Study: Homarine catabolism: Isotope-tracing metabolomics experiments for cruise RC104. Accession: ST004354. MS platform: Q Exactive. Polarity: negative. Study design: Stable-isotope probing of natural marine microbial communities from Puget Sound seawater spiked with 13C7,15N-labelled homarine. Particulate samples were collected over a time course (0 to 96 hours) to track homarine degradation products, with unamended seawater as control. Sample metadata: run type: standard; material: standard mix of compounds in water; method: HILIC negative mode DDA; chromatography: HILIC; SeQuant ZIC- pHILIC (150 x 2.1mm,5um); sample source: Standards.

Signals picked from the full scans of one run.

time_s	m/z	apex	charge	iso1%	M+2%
1373	90.976	1.8e4	-	-	-
1373	256.922	1.5e4	-	-	-
1374	193.973	3.9e4	-	-	-
1374	171.138	2.5e4	-	-	-
1374	103.014	2.0e4	-	-	-
1374	318.886	1.6e4	-	-	-
1374	118.004	1.5e4	-	-	-
1374	262.912	1.5e4	-	-	-
1374	126.055	1.4e4	-	-	-
1374	257.947	1.4e4	-	-	-
1374	126.066	1.1e4	-	-	-
1375	63.999	4.4e4	-	-	-
1375	61.998	4.0e4	-	-	-
1375	261.913	2.2e4	-	-	-
1375	61.003	1.7e4	-	-	-
1375	196.062	1.4e4	-	-	-
1375	106.047	1.3e4	-	-	-
1375	134.972	1.3e4	-	-	-
1377	153.041	1.6e4	-	-	-
1377	168.960	1.4e4	-	-	-
1378	211.280	4.8e4	-	-	-
1378	74.997	2.3e4	-	-	-
1378	125.054	1.7e4	-	-	-
1378	242.933	1.6e4	-	-	-
1379	61.036	4.6e4	-	-	-
1379	251.921	2.2e4	-	-	-
1379	106.048	1.7e4	-	-	-
1379	111.038	1.7e4	-	-	-
1379	208.449	1.6e4	-	-	-
1379	348.382	1.4e4	-	-	-
1379	93.018	1.2e4	-	-	-
1381	157.011	2.2e4	-	-	-
1381	170.046	1.3e4	-	-	-
1381	223.083	1.3e4	-	-	-
1382	221.068	1.8e4	-	-	-
1382	114.055	1.7e4	-	-	-
1382	123.066	1.4e4	-	-	-
1383	74.988	2.1e4	-	-	-
1383	230.967	1.6e4	-	-	-
1383	117.091	1.6e4	-	-	-
1383	230.068	1.4e4	-	-	-
1384	61.115	3.9e4	-	-	-
1384	210.078	3.3e4	-	-	-
1384	170.056	2.0e4	-	-	-
1384	215.093	1.3e4	-	-	-
1385	136.978	3.7e4	-	-	-
1385	146.097	1.7e4	-	-	-
1385	249.966	1.6e4	-	-	-
1387	194.969	2.0e4	-	-	-
1387	214.933	1.7e4	-	-	-
1388	270.066	3.7e4	-	-	-
1388	76.997	3.4e4	-	-	-
1388	61.004	1.6e4	-	-	-
1388	106.048	1.6e4	-	-	-
1388	93.018	1.5e4	-	-	-
1389	116.019	4.6e4	-	-	-
1389	248.965	3.2e4	-	-	-
1389	212.018	2.9e4	-	-	-
1389	318.886	2.0e4	-	-	-
1389	250.963	1.6e4	-	-	-
1391	155.999	3.6e4	-	-	-
1392	250.922	3.0e4	-	-	-
1392	146.024	1.9e4	-	-	-
1392	152.082	1.9e4	-	-	-
1392	158.963	1.6e4	-	-	-
1393	208.949	6.3e4	-	-	-
1393	134.985	3.8e4	-	-	-
1393	92.974	2.8e4	-	-	-
1393	74.988	2.4e4	-	-	-
1394	157.011	2.2e4	-	-	-
1394	274.945	1.9e4	-	-	-
1395	61.017	8.9e4	-	-	-
1395	92.966	3.9e4	-	-	-
1395	121.059	2.2e4	-	-	-
1397	192.976	2.2e4	-	-	-
1398	211.280	3.6e4	-	-	-
1398	171.138	2.0e4	-	-	-
1398	283.631	1.8e4	-	-	-
1398	143.070	1.6e4	-	-	-
1399	186.078	7.4e4	-	-	-
1399	174.940	6.7e4	-	-	-
1399	190.918	4.3e4	-	-	-
1399	134.044	2.8e4	-	-	-
1399	93.018	2.5e4	-	-	-
1399	61.004	2.3e4	-	-	-
1399	155.057	2.2e4	-	-	-
1399	212.239	2.0e4	-	-	-
1401	229.084	2.7e4	-	-	-
1401	126.055	2.0e4	-	-	-
1401	186.067	1.5e4	-	-	-
1401	108.008	1.4e4	-	-	-
1402	136.039	2.7e4	-	-	-
1402	124.003	1.9e4	-	-	-
1402	163.025	1.7e4	-	-	-
1403	152.082	2.7e4	-	-	-
1403	110.036	2.4e4	-	-	-
1403	77.013	2.1e4	-	-	-
1404	158.046	4.5e4	-	-	-
1404	263.912	3.6e4	-	-	-
1404	183.067	3.1e4	-	-	-
1404	162.041	2.2e4	-	-	-
1405	197.067	2.3e4	-	-	-
1406	61.004	3.0e4	-	-	-
1406	166.952	2.5e4	-	-	-
1406	107.060	2.4e4	-	-	-
1406	80.011	1.9e4	-	-	-
1408	80.000	3.5e4	-	-	-
1408	103.029	3.3e4	-	-	-
1408	195.088	3.2e4	-	-	-
1408	106.016	3.1e4	-	-	-
1408	155.035	2.8e4	-	-	-
1408	112.059	2.4e4	-	-	-
1408	153.049	2.1e4	-	-	-
1408	158.054	2.0e4	-	-	-
1408	172.070	2.0e4	-	-	-
1408	120.032	1.9e4	-	-	-
1408	152.954	1.9e4	-	-	-
1409	61.002	3.6e4	-	-	-
1409	106.048	2.3e4	-	-	-
1409	201.041	2.2e4	-	-	-
1409	206.057	2.2e4	-	-	-
1409	250.095	1.4e4	-	-	-
1410	134.987	2.5e4	-	-	-
1410	94.012	2.4e4	-	-	-
1410	256.084	2.0e4	-	-	-
1411	82.016	2.1e4	-	-	-
1411	61.004	2.0e4	-	-	-
1411	111.044	1.8e4	-	-	-
1412	146.046	3.1e4	-	-	-
1413	241.084	2.5e4	-	-	-
1415	143.045	5.8e4	-	-	-
1415	157.061	3.0e4	-	-	-
1415	122.054	2.2e4	-	-	-
1415	283.631	2.2e4	-	-	-
1415	162.041	2.2e4	-	-	-
1416	145.040	3.2e4	-	-	-
1416	61.009	1.8e4	-	-	-
1416	181.036	1.4e4	-	-	-
1417	169.051	3.5e4	-	-	-
1417	230.104	3.0e4	-	-	-
1417	236.079	2.4e4	-	-	-
1418	212.237	3.9e4	-	-	-
1418	120.032	3.2e4	-	-	-
1418	196.062	2.0e4	-	-	-
1419	174.078	3.6e4	-	-	-
1419	102.027	3.5e4	-	-	-
1419	162.049	2.9e4	-	-	-
1419	84.994	1.9e4	-	-	-
1420	105.957	2.0e4	-	-	-
1422	106.016	6.0e4	-	-	-
1422	229.073	3.2e4	-	-	-
1422	199.073	2.1e4	-	-	-
1423	107.060	4.5e4	-	-	-
1424	227.057	4.0e4	-	-	-
1424	61.001	3.6e4	-	-	-
1424	124.027	2.6e4	-	-	-
1424	132.030	2.6e4	-	-	-
1424	61.004	2.4e4	-	-	-
1425	117.029	4.0e4	-	-	-
1425	93.019	3.7e4	-	-	-
1425	218.104	2.5e4	-	-	-
1425	234.099	2.5e4	-	-	-
1426	94.012	3.6e4	-	-	-
1426	118.013	3.1e4	-	-	-
1426	215.093	3.0e4	-	-	-
1426	151.038	2.7e4	-	-	-
1426	80.012	2.6e4	-	-	-
1426	141.049	2.3e4	-	-	-
1426	103.029	2.2e4	-	-	-
1426	166.053	2.0e4	-	-	-
1427	107.037	5.2e4	-	-	-
1427	61.036	4.3e4	-	-	-
1427	169.025	2.5e4	-	-	-
1427	123.066	2.4e4	-	-	-
1427	109.051	2.2e4	-	-	-
1428	208.949	5.5e4	-	-	-
1428	138.913	3.7e4	-	-	-
1428	185.083	3.5e4	-	-	-
1428	204.052	2.6e4	-	-	-
1429	237.063	2.5e4	-	-	-
1429	149.082	2.5e4	-	-	-
1429	128.009	2.3e4	-	-	-
1429	192.060	2.1e4	-	-	-
1430	131.997	2.4e4	-	-	-
1432	99.044	2.6e4	-	-	-
1433	64.005	3.3e4	-	-	-
1433	149.071	2.2e4	-	-	-
1434	61.036	7.0e4	-	-	-
1434	158.071	3.8e4	-	-	-
1434	110.036	3.5e4	-	-	-
1434	121.059	3.0e4	-	-	-
1434	204.077	2.8e4	-	-	-
1434	61.005	2.7e4	-	-	-
1435	117.029	4.8e4	-	-	-
1435	137.071	3.9e4	-	-	-
1435	186.051	3.2e4	-	-	-
1435	121.014	3.1e4	-	-	-
1435	143.070	2.7e4	-	-	-
1436	147.970	3.5e4	-	-	-
1436	132.031	2.7e4	-	-	-
1437	106.016	7.3e4	-	-	-
1437	158.055	3.7e4	-	-	-
1437	139.033	3.4e4	-	-	-
1437	155.057	3.3e4	-	-	-
1437	163.070	3.3e4	-	-	-
1437	229.084	2.2e4	-	-	-
1438	142.040	5.8e4	-	-	-
1438	174.041	5.1e4	-	-	-
1438	80.013	4.9e4	-	-	-
1438	196.036	3.0e4	-	-	-
1438	231.088	2.9e4	-	-	-
1438	61.013	2.6e4	-	-	-
1438	239.078	2.6e4	-	-	-
1438	220.072	2.5e4	-	-	-
1438	142.962	2.4e4	-	-	-
1439	262.095	2.7e4	-	-	-
1439	103.983	2.7e4	-	-	-
1440	131.045	5.3e4	-	-	-
1440	201.041	4.0e4	-	-	-
1440	103.029	3.9e4	-	-	-
1440	109.998	3.0e4	-	-	-
1440	144.040	2.8e4	-	-	-
1440	134.043	2.6e4	-	-	-
1441	99.044	2.9e4	-	-	-
1442	61.036	7.2e4	-	-	-
1442	184.062	5.2e4	-	-	-
1442	174.078	3.5e4	-	-	-
1442	208.084	2.7e4	-	-	-
1442	111.044	2.4e4	-	-	-
1442	106.003	2.1e4	-	-	-
1443	106.016	6.3e4	-	-	-
1443	95.032	3.3e4	-	-	-
1443	157.011	3.1e4	-	-	-
1443	106.029	2.1e4	-	-	-
1444	211.912	5.5e4	-	-	-
1444	158.046	4.3e4	-	-	-
1444	149.082	3.4e4	-	-	-
1444	115.022	3.2e4	-	-	-
1446	107.037	4.6e4	-	-	-
1446	157.961	4.2e4	-	-	-
1446	156.056	3.7e4	-	-	-
1446	212.236	3.5e4	-	-	-
1447	93.019	4.5e4	-	-	-
1447	124.059	3.6e4	-	-	-
1447	121.014	3.4e4	-	-	-
1447	180.989	3.4e4	-	-	-
1447	152.034	3.3e4	-	-	-
1447	193.973	2.7e4	-	-	-
1447	150.049	2.6e4	-	-	-
1447	211.083	2.5e4	-	-	-
1447	73.039	2.5e4	-	-	-
1448	147.970	3.6e4	-	-	-
1449	109.998	3.3e4	-	-	-
1449	212.132	3.0e4	-	-	-
1449	133.015	2.8e4	-	-	-
1449	149.071	2.3e4	-	-	-
1450	198.078	4.2e4	-	-	-
1450	204.077	3.6e4	-	-	-
1450	169.051	2.4e4	-	-	-
1451	117.029	7.2e4	-	-	-
1451	246.099	4.3e4	-	-	-
1451	140.054	4.0e4	-	-	-
1451	79.016	3.6e4	-	-	-
1451	136.998	3.2e4	-	-	-
1451	173.056	3.0e4	-	-	-
1451	162.041	2.9e4	-	-	-
1451	152.009	2.8e4	-	-	-
1451	229.084	2.3e4	-	-	-
1452	158.046	4.6e4	-	-	-
1452	107.060	4.0e4	-	-	-
1453	167.065	4.8e4	-	-	-
1453	126.055	4.6e4	-	-	-
1453	151.033	3.9e4	-	-	-
1453	237.063	3.5e4	-	-	-
1453	82.048	3.1e4	-	-	-
1453	98.011	2.4e4	-	-	-
1454	150.049	3.0e4	-	-	-
1454	82.960	2.6e4	-	-	-
1455	176.082	4.6e4	-	-	-
1455	137.071	3.9e4	-	-	-
1455	139.033	3.7e4	-	-	-
1455	196.036	3.4e4	-	-	-
1455	135.043	3.0e4	-	-	-
1456	151.070	4.0e4	-	-	-
1456	216.052	2.6e4	-	-	-
1457	200.067	4.3e4	-	-	-
1457	119.048	3.7e4	-	-	-
1457	148.112	2.6e4	-	-	-
1458	229.073	3.3e4	-	-	-
1458	147.970	3.2e4	-	-	-
1458	212.131	2.4e4	-	-	-
1458	156.029	2.4e4	-	-	-
1458	251.079	2.4e4	-	-	-
1459	106.016	8.8e4	-	-	-
1459	64.005	4.2e4	-	-	-
1459	194.068	3.6e4	-	-	-
1459	119.043	3.1e4	-	-	-
1459	234.063	3.0e4	-	-	-
1459	132.030	2.7e4	-	-	-
1459	127.998	2.3e4	-	-	-
1459	158.056	2.2e4	-	-	-
1461	107.037	5.1e4	-	-	-
1461	155.057	4.0e4	-	-	-
1461	195.088	3.9e4	-	-	-
1461	67.001	3.5e4	-	-	-
1461	121.998	3.4e4	-	-	-
1461	120.032	3.1e4	-	-	-
1461	231.088	3.1e4	-	-	-
1462	131.045	6.6e4	-	-	-
1462	178.073	4.0e4	-	-	-
1462	124.059	3.7e4	-	-	-
1462	162.041	3.6e4	-	-	-
1462	130.991	3.6e4	-	-	-
1462	188.954	2.8e4	-	-	-
1462	82.048	2.8e4	-	-	-
1462	142.033	2.3e4	-	-	-
1463	194.988	5.2e4	-	-	-
1463	176.065	4.0e4	-	-	-
1463	106.003	3.5e4	-	-	-
1463	239.078	3.1e4	-	-	-
1463	111.007	2.7e4	-	-	-
1465	157.011	4.1e4	-	-	-
1465	179.065	2.5e4	-	-	-
1466	185.056	4.2e4	-	-	-
1466	74.019	3.4e4	-	-	-
1466	152.034	2.1e4	-	-	-
1467	88.987	4.2e4	-	-	-
1467	174.940	4.1e4	-	-	-
1467	201.041	3.7e4	-	-	-
1467	146.046	3.3e4	-	-	-
1468	115.022	4.5e4	-	-	-
1468	244.985	3.2e4	-	-	-
1468	107.995	2.6e4	-	-	-
1469	250.094	3.3e4	-	-	-
1469	138.913	2.9e4	-	-	-
1469	76.997	2.4e4	-	-	-
1470	131.045	7.1e4	-	-	-
1470	115.006	3.3e4	-	-	-
1470	212.237	3.0e4	-	-	-
1470	137.047	2.4e4	-	-	-
1471	93.019	4.5e4	-	-	-
1471	112.059	4.0e4	-	-	-
1471	127.039	3.8e4	-	-	-
1472	117.029	8.0e4	-	-	-
1472	246.100	3.7e4	-	-	-
1473	128.054	3.3e4	-	-	-
1473	81.008	3.0e4	-	-	-
1474	80.013	6.4e4	-	-	-
1474	143.035	5.0e4	-	-	-
1474	234.063	3.4e4	-	-	-
1474	70.029	3.2e4	-	-	-
1474	200.067	2.8e4	-	-	-
1475	226.073	3.9e4	-	-	-
1475	230.105	2.8e4	-	-	-
1475	135.043	2.6e4	-	-	-
1475	97.028	2.4e4	-	-	-
1476	76.969	4.0e4	-	-	-
1476	99.044	3.5e4	-	-	-
1477	169.051	3.4e4	-	-	-
1477	211.280	3.3e4	-	-	-
1477	156.056	2.7e4	-	-	-
1477	161.054	2.6e4	-	-	-
1479	148.112	3.6e4	-	-	-
1479	96.976	3.3e4	-	-	-
1479	222.063	3.2e4	-	-	-
1480	155.009	3.0e4	-	-	-
1481	73.039	3.5e4	-	-	-
1481	182.027	2.6e4	-	-	-
1482	134.985	2.5e4	-	-	-
1483	152.082	3.5e4	-	-	-
1483	146.046	3.4e4	-	-	-
1483	111.044	2.9e4	-	-	-
1483	123.067	2.5e4	-	-	-
1484	77.990	4.5e4	-	-	-
1484	98.011	4.4e4	-	-	-
1484	151.038	4.3e4	-	-	-
1484	61.003	4.2e4	-	-	-
1484	143.009	3.7e4	-	-	-
1484	234.099	3.5e4	-	-	-
1484	186.041	2.9e4	-	-	-
1484	172.036	2.9e4	-	-	-
1484	68.024	2.9e4	-	-	-
1484	276.074	2.1e4	-	-	-
1485	110.037	3.9e4	-	-	-
1485	119.043	2.9e4	-	-	-
1485	193.973	2.8e4	-	-	-
1485	120.032	2.8e4	-	-	-
1485	101.043	2.6e4	-	-	-
1486	117.029	8.8e4	-	-	-
1486	158.046	3.9e4	-	-	-
1486	174.940	3.5e4	-	-	-
1486	157.961	3.0e4	-	-	-
1486	148.062	2.7e4	-	-	-
1486	132.031	2.6e4	-	-	-
1488	194.068	3.6e4	-	-	-
1488	121.023	3.2e4	-	-	-
1488	131.045	6.2e4	-	-	-
1488	127.998	3.0e4	-	-	-
1488	216.052	3.0e4	-	-	-
1488	98.980	2.6e4	-	-	-
